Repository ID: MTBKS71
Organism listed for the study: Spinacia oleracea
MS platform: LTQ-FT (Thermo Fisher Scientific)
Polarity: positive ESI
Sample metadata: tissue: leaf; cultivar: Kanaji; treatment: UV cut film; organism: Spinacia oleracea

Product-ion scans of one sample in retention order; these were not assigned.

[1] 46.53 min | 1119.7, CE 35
| m/z | rel. int. |
|---|---|
| 616.4 | 24 |
| 757.1 | 14 |
| 766.7 | 31 |
| 962.8 | 70 |
| 985.6 | 62 |
| 1050.6 | 48 |
| 1091.7 | 100 |
| 1092.6 | 43 |
| 1101.4 | 24 |

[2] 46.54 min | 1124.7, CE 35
| m/z | rel. int. |
|---|---|
| 863.5 | 4 |
| 864.5 | 3 |
| 948.6 | 2 |
| 994.5 | 8 |
| 995.6 | 8 |
| 1037.6 | 5 |
| 1038.6 | 6 |
| 1065.5 | 88 |
| 1066.5 | 100 |
| 1067.6 | 4 |
| 1095.6 | 3 |
| 1096.6 | 3 |
| 1105.6 | 20 |
| 1106.6 | 27 |

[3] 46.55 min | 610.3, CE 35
| m/z | rel. int. |
|---|---|
| 195.2 | 20 |
| 224.1 | 4 |
| 236.2 | 10 |
| 365.2 | 15 |
| 366.2 | 6 |
| 368.1 | 12 |
| 397.3 | 97 |
| 398.2 | 25 |
| 436.1 | 12 |
| 448.2 | 100 |
| 449.2 | 21 |
| 577.2 | 22 |
| 578.2 | 9 |
| 592.3 | 4 |

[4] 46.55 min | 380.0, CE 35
| m/z | rel. int. |
|---|---|
| 310.0 | 8 |
| 311.1 | 33 |
| 312.0 | 100 |

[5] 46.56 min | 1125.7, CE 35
| m/z | rel. int. |
|---|---|
| 864.4 | 2 |
| 865.5 | 3 |
| 995.7 | 4 |
| 996.5 | 7 |
| 1038.4 | 3 |
| 1039.5 | 7 |
| 1065.9 | 5 |
| 1066.8 | 40 |
| 1067.6 | 100 |
| 1068.5 | 5 |
| 1097.5 | 3 |
| 1106.6 | 8 |
| 1107.6 | 29 |

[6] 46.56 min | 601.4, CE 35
| m/z | rel. int. |
|---|---|
| 203.3 | 12 |
| 207.2 | 19 |
| 211.1 | 15 |
| 221.3 | 37 |
| 259.2 | 13 |
| 380.5 | 11 |
| 393.2 | 14 |
| 435.1 | 14 |
| 491.3 | 26 |
| 508.6 | 13 |
| 509.4 | 38 |
| 565.3 | 41 |
| 583.3 | 100 |
| 585.4 | 12 |

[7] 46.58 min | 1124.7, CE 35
| m/z | rel. int. |
|---|---|
| 864.5 | 4 |
| 899.6 | 2 |
| 949.6 | 3 |
| 994.5 | 3 |
| 995.5 | 9 |
| 1038.6 | 7 |
| 1062.6 | 2 |
| 1065.7 | 46 |
| 1066.6 | 100 |
| 1067.6 | 7 |
| 1096.7 | 4 |
| 1105.8 | 11 |
| 1106.6 | 25 |
| 1107.7 | 3 |

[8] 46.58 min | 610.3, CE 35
| m/z | rel. int. |
|---|---|
| 195.1 | 19 |
| 236.1 | 9 |
| 365.2 | 15 |
| 366.2 | 5 |
| 368.1 | 12 |
| 369.2 | 3 |
| 397.2 | 100 |
| 398.2 | 25 |
| 436.1 | 13 |
| 437.2 | 3 |
| 448.2 | 97 |
| 449.2 | 24 |
| 577.2 | 24 |
| 578.2 | 9 |

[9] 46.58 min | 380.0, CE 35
| m/z | rel. int. |
|---|---|
| 310.2 | 14 |
| 311.2 | 50 |
| 312.0 | 100 |

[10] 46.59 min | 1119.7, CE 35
| m/z | rel. int. |
|---|---|
| 462.4 | 16 |
| 597.6 | 43 |
| 736.8 | 35 |
| 763.4 | 16 |
| 833.5 | 100 |
| 948.6 | 21 |
| 960.4 | 11 |
| 1021.8 | 28 |
| 1048.6 | 29 |
| 1075.3 | 10 |
| 1076.7 | 24 |

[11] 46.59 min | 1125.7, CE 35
| m/z | rel. int. |
|---|---|
| 864.4 | 3 |
| 865.4 | 4 |
| 950.7 | 3 |
| 995.5 | 9 |
| 996.6 | 10 |
| 1038.6 | 5 |
| 1039.5 | 7 |
| 1066.1 | 23 |
| 1066.8 | 96 |
| 1067.7 | 100 |
| 1068.7 | 4 |
| 1097.6 | 5 |
| 1106.6 | 21 |
| 1107.6 | 35 |

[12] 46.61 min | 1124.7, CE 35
| m/z | rel. int. |
|---|---|
| 863.5 | 2 |
| 864.5 | 4 |
| 949.6 | 2 |
| 994.5 | 6 |
| 995.6 | 9 |
| 1037.6 | 3 |
| 1038.6 | 7 |
| 1065.6 | 65 |
| 1066.5 | 100 |
| 1067.5 | 5 |
| 1095.6 | 2 |
| 1096.6 | 4 |
| 1105.6 | 14 |
| 1106.6 | 26 |

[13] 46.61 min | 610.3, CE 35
| m/z | rel. int. |
|---|---|
| 174.2 | 3 |
| 195.1 | 17 |
| 236.2 | 9 |
| 365.2 | 13 |
| 366.2 | 5 |
| 368.2 | 12 |
| 397.2 | 95 |
| 398.2 | 24 |
| 434.2 | 3 |
| 436.2 | 13 |
| 448.2 | 100 |
| 449.2 | 24 |
| 577.3 | 23 |
| 578.3 | 9 |

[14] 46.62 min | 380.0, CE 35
| m/z | rel. int. |
|---|---|
| 310.1 | 12 |
| 311.1 | 40 |
| 311.9 | 100 |

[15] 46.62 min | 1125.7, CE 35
| m/z | rel. int. |
|---|---|
| 864.4 | 3 |
| 899.4 | 3 |
| 995.6 | 8 |
| 996.5 | 7 |
| 1038.6 | 4 |
| 1039.6 | 6 |
| 1065.7 | 7 |
| 1066.6 | 96 |
| 1067.6 | 100 |
| 1068.6 | 4 |
| 1096.6 | 3 |
| 1097.6 | 3 |
| 1106.6 | 21 |
| 1107.6 | 27 |

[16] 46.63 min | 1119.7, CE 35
| m/z | rel. int. |
|---|---|
| 762.7 | 51 |
| 841.4 | 52 |
| 877.5 | 100 |
| 901.5 | 20 |
| 904.2 | 44 |
| 912.3 | 18 |
| 949.0 | 34 |
| 959.4 | 92 |
| 1006.9 | 14 |
| 1029.5 | 16 |

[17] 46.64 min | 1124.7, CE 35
| m/z | rel. int. |
|---|---|
| 863.5 | 4 |
| 864.5 | 3 |
| 898.6 | 3 |
| 994.5 | 9 |
| 995.6 | 8 |
| 1037.6 | 4 |
| 1038.6 | 6 |
| 1065.6 | 94 |
| 1066.6 | 100 |
| 1067.7 | 4 |
| 1095.5 | 3 |
| 1096.6 | 3 |
| 1105.6 | 20 |
| 1106.6 | 28 |

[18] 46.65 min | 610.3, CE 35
| m/z | rel. int. |
|---|---|
| 174.2 | 3 |
| 195.1 | 17 |
| 236.2 | 9 |
| 365.2 | 13 |
| 366.2 | 4 |
| 368.2 | 10 |
| 397.2 | 94 |
| 398.2 | 23 |
| 436.1 | 13 |
| 448.2 | 100 |
| 449.2 | 23 |
| 577.2 | 21 |
| 578.2 | 8 |
| 592.2 | 3 |

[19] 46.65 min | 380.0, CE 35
| m/z | rel. int. |
|---|---|
| 310.1 | 13 |
| 311.2 | 45 |
| 312.0 | 100 |

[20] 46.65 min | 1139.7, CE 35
| m/z | rel. int. |
|---|---|
| 1010.5 | 5 |
| 1053.5 | 4 |
| 1081.5 | 100 |
| 1082.5 | 7 |
| 1111.5 | 3 |
| 1121.0 | 3 |
| 1121.6 | 40 |
| 1122.6 | 3 |

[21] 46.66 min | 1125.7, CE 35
| m/z | rel. int. |
|---|---|
| 864.4 | 2 |
| 865.5 | 3 |
| 995.6 | 5 |
| 996.6 | 8 |
| 1038.6 | 2 |
| 1039.6 | 6 |
| 1065.5 | 3 |
| 1066.6 | 51 |
| 1067.6 | 100 |
| 1068.7 | 5 |
| 1097.8 | 3 |
| 1106.5 | 11 |
| 1107.6 | 27 |

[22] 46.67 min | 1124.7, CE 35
| m/z | rel. int. |
|---|---|
| 863.7 | 3 |
| 864.5 | 3 |
| 994.7 | 5 |
| 995.6 | 7 |
| 1037.6 | 3 |
| 1038.6 | 7 |
| 1065.6 | 46 |
| 1066.5 | 100 |
| 1067.6 | 5 |
| 1096.6 | 4 |
| 1105.6 | 10 |
| 1106.5 | 26 |

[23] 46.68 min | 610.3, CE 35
| m/z | rel. int. |
|---|---|
| 195.1 | 17 |
| 224.2 | 3 |
| 236.1 | 9 |
| 365.2 | 15 |
| 366.2 | 6 |
| 368.3 | 10 |
| 397.2 | 95 |
| 398.2 | 25 |
| 434.2 | 3 |
| 436.2 | 13 |
| 448.2 | 100 |
| 449.3 | 24 |
| 577.2 | 23 |
| 578.2 | 9 |

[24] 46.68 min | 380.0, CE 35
| m/z | rel. int. |
|---|---|
| 310.0 | 8 |
| 311.0 | 25 |
| 311.9 | 100 |

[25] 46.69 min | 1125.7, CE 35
| m/z | rel. int. |
|---|---|
| 864.5 | 2 |
| 865.5 | 3 |
| 995.5 | 6 |
| 996.6 | 8 |
| 1038.6 | 3 |
| 1039.6 | 8 |
| 1063.8 | 2 |
| 1065.7 | 5 |
| 1066.7 | 80 |
| 1067.6 | 100 |
| 1068.5 | 5 |
| 1097.6 | 3 |
| 1106.6 | 14 |
| 1107.6 | 28 |

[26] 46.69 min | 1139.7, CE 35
| m/z | rel. int. |
|---|---|
| 1010.3 | 4 |
| 1053.5 | 5 |
| 1081.5 | 100 |
| 1082.5 | 8 |
| 1111.6 | 2 |
| 1121.5 | 34 |
| 1122.6 | 6 |

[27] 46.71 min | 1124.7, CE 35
| m/z | rel. int. |
|---|---|
| 863.5 | 4 |
| 864.5 | 3 |
| 898.5 | 2 |
| 994.6 | 10 |
| 995.6 | 8 |
| 1037.5 | 4 |
| 1038.6 | 6 |
| 1065.6 | 98 |
| 1066.6 | 100 |
| 1067.6 | 3 |
| 1095.6 | 4 |
| 1096.6 | 4 |
| 1105.6 | 22 |
| 1106.6 | 27 |

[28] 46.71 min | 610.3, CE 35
| m/z | rel. int. |
|---|---|
| 174.1 | 4 |
| 195.0 | 18 |
| 236.2 | 9 |
| 365.2 | 13 |
| 366.2 | 5 |
| 368.2 | 9 |
| 397.2 | 100 |
| 398.2 | 25 |
| 436.0 | 13 |
| 448.2 | 95 |
| 449.2 | 24 |
| 577.2 | 20 |
| 578.3 | 8 |
| 592.2 | 4 |

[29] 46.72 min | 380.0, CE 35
| m/z | rel. int. |
|---|---|
| 310.0 | 10 |
| 311.1 | 41 |
| 312.0 | 100 |

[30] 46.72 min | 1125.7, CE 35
| m/z | rel. int. |
|---|---|
| 864.6 | 3 |
| 865.5 | 3 |
| 995.6 | 6 |
| 996.7 | 7 |
| 1038.7 | 5 |
| 1039.6 | 5 |
| 1066.0 | 20 |
| 1066.7 | 64 |
| 1067.6 | 100 |
| 1068.6 | 4 |
| 1096.6 | 3 |
| 1097.7 | 3 |
| 1106.6 | 17 |
| 1107.6 | 28 |

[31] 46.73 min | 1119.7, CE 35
| m/z | rel. int. |
|---|---|
| 708.9 | 70 |
| 720.4 | 36 |
| 747.4 | 25 |
| 749.7 | 27 |
| 771.2 | 53 |
| 782.3 | 61 |
| 796.4 | 33 |
| 876.7 | 45 |
| 948.1 | 45 |
| 985.5 | 84 |
| 986.4 | 55 |
| 1008.7 | 100 |
| 1009.5 | 68 |
| 1073.6 | 54 |

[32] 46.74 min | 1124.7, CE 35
| m/z | rel. int. |
|---|---|
| 863.5 | 4 |
| 864.5 | 3 |
| 898.5 | 2 |
| 994.6 | 8 |
| 995.6 | 8 |
| 1037.6 | 5 |
| 1038.6 | 5 |
| 1065.6 | 100 |
| 1066.6 | 78 |
| 1067.6 | 3 |
| 1095.6 | 4 |
| 1096.7 | 3 |
| 1105.6 | 24 |
| 1106.6 | 22 |

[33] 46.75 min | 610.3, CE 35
| m/z | rel. int. |
|---|---|
| 195.1 | 17 |
| 236.1 | 9 |
| 365.2 | 14 |
| 366.3 | 6 |
| 368.2 | 12 |
| 397.2 | 98 |
| 398.3 | 23 |
| 434.2 | 3 |
| 436.1 | 12 |
| 448.1 | 100 |
| 449.2 | 23 |
| 577.2 | 23 |
| 578.3 | 8 |
| 592.2 | 3 |

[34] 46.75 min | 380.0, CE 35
| m/z | rel. int. |
|---|---|
| 310.0 | 9 |
| 311.2 | 41 |
| 312.0 | 100 |

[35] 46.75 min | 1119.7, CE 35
| m/z | rel. int. |
|---|---|
| 372.8 | 37 |
| 588.7 | 100 |
| 603.3 | 25 |
| 665.3 | 43 |
| 917.4 | 23 |
| 963.5 | 20 |
| 1076.7 | 77 |
| 1102.3 | 27 |

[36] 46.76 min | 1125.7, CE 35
| m/z | rel. int. |
|---|---|
| 864.4 | 4 |
| 865.5 | 3 |
| 899.5 | 2 |
| 995.5 | 6 |
| 996.6 | 7 |
| 1038.6 | 4 |
| 1039.6 | 5 |
| 1066.5 | 65 |
| 1067.6 | 100 |
| 1068.6 | 3 |
| 1097.6 | 3 |
| 1106.5 | 13 |
| 1107.6 | 27 |

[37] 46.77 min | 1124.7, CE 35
| m/z | rel. int. |
|---|---|
| 863.5 | 4 |
| 864.5 | 3 |
| 949.6 | 2 |
| 994.6 | 8 |
| 995.5 | 9 |
| 1037.5 | 5 |
| 1038.6 | 7 |
| 1065.6 | 91 |
| 1066.6 | 100 |
| 1067.6 | 5 |
| 1095.6 | 3 |
| 1096.6 | 4 |
| 1105.6 | 20 |
| 1106.6 | 26 |

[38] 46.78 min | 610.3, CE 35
| m/z | rel. int. |
|---|---|
| 195.1 | 19 |
| 236.2 | 10 |
| 336.2 | 3 |
| 365.2 | 12 |
| 366.3 | 5 |
| 368.2 | 12 |
| 397.2 | 97 |
| 398.2 | 20 |
| 436.1 | 14 |
| 448.2 | 100 |
| 449.2 | 23 |
| 577.3 | 23 |
| 578.2 | 10 |
| 592.2 | 3 |

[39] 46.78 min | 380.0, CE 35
| m/z | rel. int. |
|---|---|
| 310.2 | 14 |
| 311.2 | 40 |
| 312.0 | 100 |

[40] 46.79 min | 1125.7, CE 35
| m/z | rel. int. |
|---|---|
| 864.4 | 4 |
| 865.4 | 3 |
| 995.6 | 7 |
| 996.6 | 8 |
| 1038.6 | 4 |
| 1039.6 | 5 |
| 1066.0 | 16 |
| 1066.6 | 83 |
| 1067.6 | 100 |
| 1068.6 | 3 |
| 1096.5 | 3 |
| 1097.6 | 3 |
| 1106.6 | 23 |
| 1107.6 | 27 |

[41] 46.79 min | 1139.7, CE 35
| m/z | rel. int. |
|---|---|
| 914.5 | 2 |
| 1010.4 | 5 |
| 1053.5 | 5 |
| 1081.5 | 100 |
| 1082.5 | 7 |
| 1111.6 | 2 |
| 1121.5 | 37 |
| 1122.5 | 2 |

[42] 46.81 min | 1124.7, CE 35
| m/z | rel. int. |
|---|---|
| 863.5 | 4 |
| 864.4 | 3 |
| 898.5 | 3 |
| 994.6 | 7 |
| 995.6 | 7 |
| 1037.6 | 6 |
| 1038.6 | 6 |
| 1065.5 | 100 |
| 1066.6 | 84 |
| 1067.6 | 3 |
| 1095.6 | 4 |
| 1096.6 | 3 |
| 1105.6 | 22 |
| 1106.6 | 22 |

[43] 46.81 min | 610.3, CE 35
| m/z | rel. int. |
|---|---|
| 174.2 | 4 |
| 195.2 | 18 |
| 236.2 | 8 |
| 365.2 | 12 |
| 366.3 | 6 |
| 368.2 | 9 |
| 397.2 | 100 |
| 398.3 | 23 |
| 436.0 | 15 |
| 448.2 | 97 |
| 449.2 | 24 |
| 577.2 | 23 |
| 578.3 | 8 |
| 592.2 | 3 |

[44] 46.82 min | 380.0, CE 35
| m/z | rel. int. |
|---|---|
| 310.0 | 9 |
| 311.0 | 32 |
| 311.9 | 100 |

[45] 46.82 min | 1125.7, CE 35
| m/z | rel. int. |
|---|---|
| 864.4 | 4 |
| 865.5 | 3 |
| 995.4 | 11 |
| 996.5 | 10 |
| 1038.7 | 4 |
| 1039.6 | 7 |
| 1066.1 | 23 |
| 1066.8 | 100 |
| 1067.6 | 82 |
| 1068.6 | 5 |
| 1096.5 | 4 |
| 1097.7 | 4 |
| 1106.6 | 22 |
| 1107.6 | 30 |

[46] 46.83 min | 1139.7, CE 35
| m/z | rel. int. |
|---|---|
| 1010.4 | 5 |
| 1053.5 | 4 |
| 1081.5 | 100 |
| 1082.5 | 8 |
| 1111.6 | 3 |
| 1121.5 | 42 |
| 1122.5 | 3 |

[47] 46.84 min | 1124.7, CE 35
| m/z | rel. int. |
|---|---|
| 863.5 | 2 |
| 864.5 | 4 |
| 994.5 | 4 |
| 995.6 | 8 |
| 1037.5 | 2 |
| 1038.6 | 6 |
| 1065.6 | 44 |
| 1066.6 | 100 |
| 1067.6 | 5 |
| 1096.6 | 4 |
| 1105.6 | 10 |
| 1106.6 | 24 |

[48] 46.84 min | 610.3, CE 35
| m/z | rel. int. |
|---|---|
| 195.1 | 17 |
| 236.2 | 10 |
| 365.2 | 13 |
| 366.2 | 6 |
| 368.2 | 12 |
| 397.1 | 100 |
| 398.2 | 23 |
| 434.2 | 3 |
| 436.2 | 13 |
| 448.2 | 97 |
| 449.3 | 22 |
| 577.2 | 24 |
| 578.2 | 8 |
| 592.4 | 3 |

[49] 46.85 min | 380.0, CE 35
| m/z | rel. int. |
|---|---|
| 309.9 | 9 |
| 311.1 | 39 |
| 311.9 | 100 |

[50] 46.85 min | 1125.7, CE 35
| m/z | rel. int. |
|---|---|
| 864.5 | 3 |
| 865.6 | 3 |
| 950.7 | 2 |
| 995.6 | 7 |
| 996.6 | 9 |
| 1038.7 | 4 |
| 1039.6 | 6 |
| 1065.7 | 4 |
| 1066.7 | 63 |
| 1067.6 | 100 |
| 1068.7 | 5 |
| 1097.6 | 4 |
| 1106.5 | 11 |
| 1107.6 | 32 |

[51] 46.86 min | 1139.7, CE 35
| m/z | rel. int. |
|---|---|
| 879.4 | 2 |
| 1010.5 | 5 |
| 1053.5 | 5 |
| 1081.5 | 100 |
| 1082.6 | 6 |
| 1121.5 | 37 |
| 1122.6 | 4 |

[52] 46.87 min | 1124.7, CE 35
| m/z | rel. int. |
|---|---|
| 863.5 | 3 |
| 864.5 | 4 |
| 949.6 | 2 |
| 994.6 | 6 |
| 995.6 | 8 |
| 1037.7 | 4 |
| 1038.6 | 5 |
| 1065.5 | 65 |
| 1066.5 | 100 |
| 1067.6 | 4 |
| 1095.7 | 3 |
| 1096.7 | 3 |
| 1105.6 | 14 |
| 1106.6 | 27 |

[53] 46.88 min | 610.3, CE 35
| m/z | rel. int. |
|---|---|
| 174.2 | 3 |
| 195.1 | 17 |
| 236.2 | 9 |
| 365.3 | 14 |
| 366.3 | 5 |
| 368.2 | 10 |
| 397.3 | 95 |
| 398.3 | 22 |
| 434.2 | 3 |
| 436.0 | 14 |
| 448.2 | 100 |
| 449.2 | 19 |
| 577.3 | 23 |
| 578.2 | 8 |

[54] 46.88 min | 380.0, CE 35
| m/z | rel. int. |
|---|---|
| 310.0 | 10 |
| 311.0 | 32 |
| 312.0 | 100 |

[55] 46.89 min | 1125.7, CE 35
| m/z | rel. int. |
|---|---|
| 865.5 | 3 |
| 950.5 | 2 |
| 995.4 | 5 |
| 996.6 | 10 |
| 1038.6 | 3 |
| 1039.6 | 6 |
| 1065.9 | 10 |
| 1066.8 | 51 |
| 1067.6 | 100 |
| 1068.6 | 5 |
| 1096.7 | 2 |
| 1097.6 | 4 |
| 1106.7 | 14 |
| 1107.6 | 28 |

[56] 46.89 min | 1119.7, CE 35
| m/z | rel. int. |
|---|---|
| 562.4 | 29 |
| 764.4 | 37 |
| 962.5 | 19 |
| 989.3 | 81 |
| 1009.7 | 100 |
| 1073.3 | 43 |
| 1101.9 | 81 |

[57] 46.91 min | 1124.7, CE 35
| m/z | rel. int. |
|---|---|
| 863.5 | 4 |
| 864.5 | 3 |
| 994.5 | 8 |
| 995.6 | 7 |
| 1037.5 | 4 |
| 1038.6 | 6 |
| 1062.7 | 2 |
| 1065.6 | 86 |
| 1066.6 | 100 |
| 1067.5 | 7 |
| 1095.5 | 3 |
| 1096.6 | 3 |
| 1105.6 | 18 |
| 1106.6 | 25 |

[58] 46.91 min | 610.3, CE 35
| m/z | rel. int. |
|---|---|
| 195.2 | 17 |
| 224.1 | 4 |
| 236.2 | 10 |
| 365.3 | 14 |
| 366.2 | 6 |
| 368.1 | 12 |
| 397.2 | 95 |
| 398.2 | 24 |
| 436.1 | 13 |
| 448.2 | 100 |
| 449.2 | 24 |
| 577.2 | 23 |
| 578.2 | 10 |
| 592.2 | 4 |

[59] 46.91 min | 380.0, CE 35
| m/z | rel. int. |
|---|---|
| 310.0 | 8 |
| 311.0 | 31 |
| 311.9 | 100 |

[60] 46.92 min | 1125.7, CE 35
| m/z | rel. int. |
|---|---|
| 864.5 | 2 |
| 865.5 | 3 |
| 995.6 | 5 |
| 996.6 | 8 |
| 1038.8 | 2 |
| 1039.6 | 6 |
| 1065.7 | 5 |
| 1066.6 | 42 |
| 1067.5 | 100 |
| 1068.7 | 3 |
| 1097.7 | 4 |
| 1106.7 | 11 |
| 1107.6 | 24 |

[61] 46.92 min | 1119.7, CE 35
| m/z | rel. int. |
|---|---|
| 431.2 | 56 |
| 761.8 | 73 |
| 843.6 | 81 |
| 876.7 | 32 |
| 877.5 | 69 |
| 893.6 | 32 |
| 930.6 | 45 |
| 948.6 | 100 |
| 980.2 | 50 |
| 994.8 | 26 |
| 1008.9 | 39 |
| 1021.7 | 52 |
| 1076.6 | 53 |
| 1087.3 | 95 |

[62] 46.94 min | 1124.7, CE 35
| m/z | rel. int. |
|---|---|
| 863.5 | 3 |
| 864.4 | 3 |
| 949.6 | 2 |
| 994.5 | 6 |
| 995.5 | 8 |
| 1037.5 | 4 |
| 1038.6 | 7 |
| 1065.6 | 69 |
| 1066.6 | 100 |
| 1067.6 | 5 |
| 1095.5 | 3 |
| 1096.6 | 4 |
| 1105.5 | 18 |
| 1106.6 | 26 |

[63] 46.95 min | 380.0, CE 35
| m/z | rel. int. |
|---|---|
| 310.2 | 14 |
| 311.2 | 49 |
| 312.0 | 100 |

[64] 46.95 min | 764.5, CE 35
| m/z | rel. int. |
|---|---|
| 263.3 | 5 |
| 299.4 | 6 |
| 309.4 | 5 |
| 315.3 | 4 |
| 319.1 | 5 |
| 337.5 | 13 |
| 527.6 | 5 |
| 543.5 | 5 |
| 567.4 | 21 |
| 585.5 | 100 |
| 633.2 | 6 |
| 727.9 | 5 |
| 729.3 | 9 |
| 746.5 | 12 |

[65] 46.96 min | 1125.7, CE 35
| m/z | rel. int. |
|---|---|
| 863.7 | 2 |
| 864.5 | 3 |
| 995.5 | 9 |
| 996.6 | 9 |
| 1038.6 | 5 |
| 1039.6 | 7 |
| 1066.1 | 21 |
| 1066.7 | 77 |
| 1067.6 | 100 |
| 1068.6 | 3 |
| 1096.6 | 2 |
| 1097.7 | 4 |
| 1106.6 | 20 |
| 1107.6 | 26 |

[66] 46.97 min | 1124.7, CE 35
| m/z | rel. int. |
|---|---|
| 863.4 | 2 |
| 864.4 | 4 |
| 994.5 | 4 |
| 995.6 | 8 |
| 1037.5 | 2 |
| 1038.5 | 7 |
| 1062.7 | 2 |
| 1065.6 | 42 |
| 1066.6 | 100 |
| 1067.6 | 5 |
| 1096.7 | 3 |
| 1105.6 | 9 |
| 1106.6 | 27 |

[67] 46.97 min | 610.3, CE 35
| m/z | rel. int. |
|---|---|
| 195.1 | 19 |
| 224.2 | 3 |
| 236.1 | 10 |
| 365.2 | 15 |
| 366.3 | 6 |
| 368.2 | 10 |
| 397.2 | 100 |
| 398.3 | 26 |
| 436.2 | 13 |
| 448.2 | 99 |
| 449.2 | 27 |
| 577.3 | 25 |
| 578.3 | 9 |
| 592.3 | 3 |

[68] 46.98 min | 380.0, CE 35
| m/z | rel. int. |
|---|---|
| 310.1 | 12 |
| 311.2 | 51 |
| 312.0 | 100 |

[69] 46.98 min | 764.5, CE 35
| m/z | rel. int. |
|---|---|
| 261.4 | 8 |
| 303.1 | 5 |
| 307.3 | 5 |
| 335.2 | 18 |
| 347.3 | 5 |
| 367.4 | 9 |
| 475.5 | 7 |
| 503.2 | 5 |
| 511.4 | 4 |
| 525.5 | 4 |
| 567.4 | 29 |
| 585.5 | 100 |
| 729.3 | 8 |
| 731.6 | 4 |

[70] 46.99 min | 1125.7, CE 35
| m/z | rel. int. |
|---|---|
| 864.5 | 3 |
| 865.5 | 3 |
| 900.5 | 2 |
| 995.6 | 5 |
| 996.6 | 10 |
| 1038.7 | 4 |
| 1039.6 | 6 |
| 1066.1 | 17 |
| 1066.9 | 68 |
| 1067.7 | 100 |
| 1068.6 | 6 |
| 1097.6 | 4 |
| 1106.6 | 12 |
| 1107.6 | 34 |

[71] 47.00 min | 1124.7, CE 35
| m/z | rel. int. |
|---|---|
| 863.4 | 3 |
| 864.4 | 4 |
| 949.5 | 2 |
| 994.5 | 6 |
| 995.6 | 9 |
| 1037.6 | 3 |
| 1038.5 | 5 |
| 1065.6 | 67 |
| 1066.6 | 100 |
| 1067.6 | 6 |
| 1095.6 | 2 |
| 1096.6 | 3 |
| 1105.5 | 15 |
| 1106.6 | 25 |

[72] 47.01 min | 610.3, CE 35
| m/z | rel. int. |
|---|---|
| 174.1 | 4 |
| 195.1 | 17 |
| 236.1 | 10 |
| 348.2 | 3 |
| 365.2 | 15 |
| 366.3 | 5 |
| 368.2 | 10 |
| 397.2 | 99 |
| 398.2 | 24 |
| 436.2 | 11 |
| 448.2 | 100 |
| 449.2 | 21 |
| 577.2 | 22 |
| 578.3 | 8 |

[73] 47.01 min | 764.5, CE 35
| m/z | rel. int. |
|---|---|
| 231.1 | 2 |
| 332.8 | 2 |
| 333.5 | 4 |
| 335.3 | 3 |
| 337.1 | 4 |
| 447.5 | 3 |
| 461.4 | 3 |
| 472.9 | 4 |
| 475.3 | 4 |
| 493.4 | 4 |
| 511.3 | 4 |
| 567.4 | 15 |
| 585.5 | 100 |
| 729.2 | 3 |

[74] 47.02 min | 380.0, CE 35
| m/z | rel. int. |
|---|---|
| 310.0 | 9 |
| 311.0 | 32 |
| 311.9 | 100 |

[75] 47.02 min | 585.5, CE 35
| m/z | rel. int. |
|---|---|
| 255.3 | 7 |
| 309.2 | 8 |
| 323.3 | 7 |
| 355.4 | 7 |
| 381.4 | 6 |
| 395.3 | 9 |
| 475.4 | 29 |
| 487.3 | 11 |
| 493.4 | 58 |
| 501.5 | 9 |
| 511.5 | 20 |
| 515.5 | 10 |
| 529.4 | 8 |
| 567.4 | 100 |

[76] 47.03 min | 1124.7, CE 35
| m/z | rel. int. |
|---|---|
| 863.4 | 3 |
| 864.4 | 4 |
| 899.6 | 2 |
| 949.5 | 2 |
| 994.5 | 4 |
| 995.7 | 9 |
| 1037.5 | 3 |
| 1038.5 | 6 |
| 1065.7 | 59 |
| 1066.6 | 100 |
| 1067.7 | 6 |
| 1096.6 | 4 |
| 1105.8 | 13 |
| 1106.6 | 27 |

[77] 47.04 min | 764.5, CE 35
| m/z | rel. int. |
|---|---|
| 305.3 | 4 |
| 307.2 | 5 |
| 308.9 | 4 |
| 335.2 | 6 |
| 421.5 | 3 |
| 475.2 | 5 |
| 489.7 | 3 |
| 493.4 | 7 |
| 515.4 | 4 |
| 567.4 | 20 |
| 585.3 | 100 |
| 693.7 | 3 |
| 729.2 | 12 |
| 747.2 | 3 |

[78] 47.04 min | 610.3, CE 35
| m/z | rel. int. |
|---|---|
| 174.2 | 4 |
| 195.1 | 17 |
| 236.2 | 9 |
| 365.2 | 13 |
| 366.3 | 5 |
| 368.1 | 12 |
| 397.2 | 96 |
| 398.2 | 23 |
| 434.2 | 4 |
| 436.2 | 9 |
| 448.2 | 100 |
| 449.2 | 23 |
| 577.2 | 23 |
| 578.3 | 7 |

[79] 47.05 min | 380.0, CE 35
| m/z | rel. int. |
|---|---|
| 310.0 | 10 |
| 311.1 | 42 |
| 312.0 | 100 |

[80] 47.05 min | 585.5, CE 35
| m/z | rel. int. |
|---|---|
| 309.4 | 7 |
| 337.2 | 8 |
| 383.4 | 6 |
| 461.3 | 6 |
| 473.3 | 8 |
| 475.4 | 26 |
| 487.4 | 9 |
| 493.4 | 59 |
| 501.4 | 12 |
| 511.3 | 23 |
| 515.4 | 6 |
| 529.4 | 8 |
| 549.4 | 9 |
| 567.3 | 100 |

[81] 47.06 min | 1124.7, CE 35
| m/z | rel. int. |
|---|---|
| 863.4 | 4 |
| 864.4 | 3 |
| 898.6 | 2 |
| 994.6 | 7 |
| 995.6 | 9 |
| 1037.6 | 5 |
| 1038.6 | 7 |
| 1065.6 | 78 |
| 1066.6 | 100 |
| 1067.6 | 5 |
| 1095.5 | 3 |
| 1096.6 | 4 |
| 1105.6 | 19 |
| 1106.6 | 26 |

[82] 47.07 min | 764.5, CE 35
| m/z | rel. int. |
|---|---|
| 307.3 | 3 |
| 309.5 | 3 |
| 335.2 | 7 |
| 393.4 | 5 |
| 457.6 | 3 |
| 475.4 | 8 |
| 477.4 | 3 |
| 493.2 | 9 |
| 511.3 | 4 |
| 515.5 | 3 |
| 567.3 | 18 |
| 585.4 | 100 |
| 711.4 | 3 |
| 729.2 | 7 |

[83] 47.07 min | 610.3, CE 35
| m/z | rel. int. |
|---|---|
| 174.2 | 4 |
| 195.1 | 17 |
| 236.2 | 9 |
| 365.2 | 14 |
| 366.3 | 6 |
| 368.2 | 10 |
| 397.2 | 96 |
| 398.2 | 24 |
| 434.1 | 3 |
| 436.2 | 12 |
| 448.2 | 100 |
| 449.2 | 24 |
| 577.2 | 23 |
| 578.2 | 9 |

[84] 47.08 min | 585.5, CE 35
| m/z | rel. int. |
|---|---|
| 309.4 | 6 |
| 355.3 | 6 |
| 391.3 | 7 |
| 395.3 | 7 |
| 461.3 | 7 |
| 473.4 | 7 |
| 475.4 | 25 |
| 487.4 | 6 |
| 493.4 | 67 |
| 511.5 | 33 |
| 515.3 | 7 |
| 529.4 | 9 |
| 549.3 | 9 |
| 567.4 | 100 |

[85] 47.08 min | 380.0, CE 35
| m/z | rel. int. |
|---|---|
| 310.1 | 11 |
| 311.2 | 40 |
| 312.0 | 100 |

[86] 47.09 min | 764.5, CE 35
| m/z | rel. int. |
|---|---|
| 307.3 | 4 |
| 333.3 | 6 |
| 335.3 | 8 |
| 337.5 | 6 |
| 405.6 | 3 |
| 461.2 | 8 |
| 475.6 | 4 |
| 493.4 | 10 |
| 511.4 | 4 |
| 515.4 | 4 |
| 567.5 | 23 |
| 585.4 | 100 |
| 728.7 | 3 |
| 729.5 | 16 |

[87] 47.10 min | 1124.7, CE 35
| m/z | rel. int. |
|---|---|
| 863.5 | 3 |
| 864.5 | 4 |
| 949.6 | 2 |
| 994.5 | 7 |
| 995.6 | 8 |
| 1037.6 | 5 |
| 1038.6 | 6 |
| 1065.6 | 85 |
| 1066.6 | 100 |
| 1067.6 | 5 |
| 1095.6 | 3 |
| 1096.6 | 4 |
| 1105.6 | 20 |
| 1106.6 | 30 |

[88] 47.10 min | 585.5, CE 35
| m/z | rel. int. |
|---|---|
| 213.2 | 8 |
| 309.4 | 7 |
| 337.4 | 7 |
| 461.4 | 10 |
| 473.3 | 9 |
| 475.4 | 26 |
| 487.4 | 10 |
| 493.4 | 63 |
| 501.4 | 8 |
| 511.4 | 27 |
| 515.4 | 10 |
| 529.5 | 7 |
| 549.4 | 11 |
| 567.5 | 100 |

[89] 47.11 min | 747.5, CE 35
| m/z | rel. int. |
|---|---|
| 307.8 | 18 |
| 335.4 | 9 |
| 433.3 | 17 |
| 553.6 | 14 |
| 585.5 | 100 |
| 602.4 | 8 |
| 613.1 | 9 |
| 660.8 | 11 |
| 669.2 | 11 |
| 693.2 | 50 |
| 698.5 | 9 |
| 711.5 | 34 |
| 720.4 | 10 |
| 729.4 | 67 |

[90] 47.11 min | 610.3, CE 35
| m/z | rel. int. |
|---|---|
| 174.1 | 5 |
| 195.1 | 17 |
| 224.3 | 4 |
| 236.2 | 9 |
| 365.2 | 12 |
| 366.2 | 5 |
| 368.2 | 9 |
| 397.2 | 99 |
| 398.2 | 26 |
| 436.2 | 15 |
| 448.2 | 100 |
| 449.2 | 27 |
| 577.2 | 23 |
| 578.2 | 10 |

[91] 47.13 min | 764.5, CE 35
| m/z | rel. int. |
|---|---|
| 307.4 | 4 |
| 335.5 | 8 |
| 337.4 | 4 |
| 367.4 | 3 |
| 471.6 | 3 |
| 479.5 | 4 |
| 487.3 | 3 |
| 493.3 | 6 |
| 497.3 | 4 |
| 515.4 | 3 |
| 549.5 | 3 |
| 567.5 | 14 |
| 585.3 | 100 |
| 729.2 | 11 |
